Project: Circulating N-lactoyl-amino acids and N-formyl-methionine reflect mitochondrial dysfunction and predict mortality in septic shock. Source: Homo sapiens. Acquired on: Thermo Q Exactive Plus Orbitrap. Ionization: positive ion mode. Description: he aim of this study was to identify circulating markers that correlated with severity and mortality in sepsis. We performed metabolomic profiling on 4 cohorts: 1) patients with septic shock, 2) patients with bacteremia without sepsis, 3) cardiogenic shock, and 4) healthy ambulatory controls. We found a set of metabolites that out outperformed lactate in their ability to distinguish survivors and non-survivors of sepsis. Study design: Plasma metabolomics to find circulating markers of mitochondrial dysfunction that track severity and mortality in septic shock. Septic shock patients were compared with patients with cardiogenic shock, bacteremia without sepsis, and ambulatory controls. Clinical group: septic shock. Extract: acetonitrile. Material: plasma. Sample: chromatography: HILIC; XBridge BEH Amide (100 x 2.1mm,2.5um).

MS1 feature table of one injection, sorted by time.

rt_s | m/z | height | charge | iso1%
319 | 233.063 | 7.0e5 | - | -
319 | 346.222 | 6.3e5 | 1 | 17
319 | 289.151 | 5.3e5 | - | -
319 | 309.101 | 2.1e5 | - | -
319 | 317.111 | 1.6e5 | - | -
319 | 247.129 | 1.4e5 | - | -
319 | 553.246 | 1.2e5 | - | -
319 | 231.145 | 7.5e4 | - | -
319 | 101.071 | 7.2e4 | - | -
319 | 169.058 | 6.0e4 | - | -
319 | 224.095 | 5.7e4 | - | -
319 | 281.030 | 5.5e4 | - | -
320 | 114.091 | 1.0e6 | 1 | 6
320 | 117.066 | 8.5e5 | 1 | 7
320 | 119.073 | 7.2e5 | - | -
320 | 88.076 | 5.7e5 | - | -
320 | 181.008 | 4.1e5 | - | -
320 | 344.207 | 3.8e5 | 1 | 18
320 | 93.065 | 2.8e5 | - | -
320 | 91.058 | 2.1e5 | - | -
320 | 173.056 | 1.9e5 | - | -
320 | 239.089 | 1.9e5 | - | -
320 | 75.055 | 1.8e5 | - | -
320 | 184.058 | 1.6e5 | - | -
320 | 261.101 | 1.3e5 | - | -
320 | 104.992 | 1.0e5 | - | -
320 | 226.155 | 8.7e4 | - | -
320 | 175.144 | 7.8e4 | - | -
320 | 348.136 | 6.7e4 | - | -
320 | 97.076 | 6.3e4 | - | -
320 | 187.144 | 6.1e4 | - | -
320 | 281.079 | 4.7e4 | - | -
322 | 273.108 | 5.9e5 | - | -
322 | 159.076 | 5.1e5 | - | -
322 | 131.082 | 3.9e5 | - | -
322 | 160.097 | 3.0e5 | - | -
322 | 279.048 | 2.7e5 | - | -
322 | 74.096 | 2.2e5 | - | -
322 | 76.076 | 5.4e4 | - | -
323 | 225.047 | 4.7e5 | - | -
323 | 194.118 | 4.3e5 | - | -
323 | 230.186 | 2.3e5 | - | -
323 | 265.112 | 1.7e5 | - | -
323 | 375.098 | 1.5e5 | - | -
323 | 218.043 | 1.1e5 | - | -
323 | 111.092 | 8.5e4 | - | -
324 | 185.998 | 6.5e5 | - | -
324 | 212.956 | 3.0e5 | - | -
324 | 181.037 | 2.1e5 | - | -
324 | 162.899 | 2.0e5 | - | -
324 | 78.956 | 1.8e5 | - | -
325 | 601.105 | 1.1e6 | - | -
325 | 267.110 | 4.5e5 | - | -
325 | 376.787 | 3.7e5 | - | -
325 | 476.744 | 1.9e5 | - | -
325 | 234.840 | 1.6e5 | - | -
325 | 242.079 | 1.4e5 | - | -
325 | 370.753 | 1.3e5 | - | -
325 | 158.040 | 1.3e5 | - | -
325 | 278.829 | 1.3e5 | - | -
325 | 191.982 | 1.2e5 | - | -
326 | 474.764 | 2.6e5 | - | -
326 | 670.714 | 1.4e5 | - | -
326 | 261.144 | 6.8e4 | - | -
328 | 709.007 | 9.2e5 | - | -
328 | 256.982 | 4.2e5 | - | -
328 | 570.761 | 3.9e5 | - | -
328 | 711.005 | 3.6e5 | - | -
328 | 274.910 | 3.6e5 | - | -
328 | 668.735 | 3.3e5 | - | -
328 | 608.717 | 2.9e5 | - | -
328 | 136.992 | 2.8e5 | - | -
328 | 670.737 | 2.6e5 | - | -
328 | 768.714 | 2.5e5 | - | -
328 | 610.716 | 2.2e5 | - | -
328 | 632.781 | 2.1e5 | - | -
328 | 220.941 | 2.1e5 | - | -
328 | 136.928 | 2.0e5 | - | -
328 | 123.920 | 2.0e5 | - | -
328 | 169.961 | 1.6e5 | - | -
328 | 263.002 | 1.6e5 | - | -
328 | 866.689 | 1.5e5 | - | -
328 | 214.084 | 1.3e5 | - | -
328 | 588.749 | 1.2e5 | - | -
328 | 650.785 | 1.0e5 | - | -
328 | 148.940 | 8.9e4 | - | -
329 | 530.826 | 9.7e5 | 1 | 15
329 | 822.778 | 9.7e5 | 1 | 15
329 | 630.823 | 9.5e5 | - | -
329 | 374.809 | 8.2e5 | - | -
329 | 584.814 | 7.8e5 | - | -
329 | 194.905 | 7.1e5 | - | -
329 | 472.785 | 6.8e5 | - | -
329 | 960.691 | 6.5e5 | - | -
329 | 962.688 | 5.4e5 | - | -
329 | 388.860 | 5.2e5 | - | -
329 | 336.871 | 4.2e5 | - | -
329 | 804.671 | 4.0e5 | - | -
329 | 166.951 | 3.9e5 | - | -
329 | 121.923 | 3.9e5 | - | -
